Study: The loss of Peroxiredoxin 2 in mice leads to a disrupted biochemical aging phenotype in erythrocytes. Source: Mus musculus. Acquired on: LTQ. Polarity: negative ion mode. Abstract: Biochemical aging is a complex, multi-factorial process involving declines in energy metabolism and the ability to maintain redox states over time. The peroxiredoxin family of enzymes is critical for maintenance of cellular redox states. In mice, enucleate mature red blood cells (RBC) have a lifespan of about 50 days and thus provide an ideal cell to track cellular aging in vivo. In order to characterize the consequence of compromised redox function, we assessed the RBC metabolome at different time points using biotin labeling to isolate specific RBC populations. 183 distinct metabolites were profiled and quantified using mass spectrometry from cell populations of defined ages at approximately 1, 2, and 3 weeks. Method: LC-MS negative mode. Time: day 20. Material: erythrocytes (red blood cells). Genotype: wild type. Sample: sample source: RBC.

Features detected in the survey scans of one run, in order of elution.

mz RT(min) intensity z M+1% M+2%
918.8 5.48 2.8e3 - - -
877.7 5.49 1.0e4 - - -
134.2 5.49 9.9e3 - - -
852.3 5.49 9.7e3 1 67 -
598.1 5.49 9.1e3 - - -
532.4 5.49 8.2e3 - - -
539.4 5.49 6.9e3 - - -
504.6 5.49 6.8e3 - - -
571.2 5.49 5.5e3 - - -
586.8 5.49 5.4e3 - - -
691.1 5.49 4.4e3 - - -
654.3 5.49 4.1e3 - - -
655.3 5.49 3.8e3 - - -
838.4 5.49 3.3e3 - - -
735.4 5.49 3.1e3 - - -
526.4 5.49 3.0e3 - - -
783.1 5.49 2.2e3 - - -
470.1 5.50 1.2e4 - - -
773.6 5.50 1.0e4 - - -
231.3 5.50 1.0e4 - - -
454.4 5.50 1.0e4 - - -
859.7 5.50 1.0e4 - - -
638.6 5.50 9.7e3 - - -
371.3 5.50 9.5e3 - - -
836.1 5.50 7.7e3 - - -
315.5 5.50 7.4e3 - - -
608.2 5.50 6.3e3 - - -
566.5 5.50 6.0e3 - - -
449.7 5.50 5.4e3 - - -
616.4 5.50 4.2e3 - - -
818.3 5.50 3.8e3 - - -
701.2 5.50 2.6e3 - - -
561.6 5.50 1.0e4 - - -
355.3 5.50 9.7e3 - - -
709.8 5.50 9.5e3 - - -
667.7 5.50 8.6e3 1 41 -
366.4 5.50 6.7e3 - - -
811.4 5.50 5.9e3 - - -
805.4 5.50 5.5e3 - - -
804.5 5.50 4.9e3 - - -
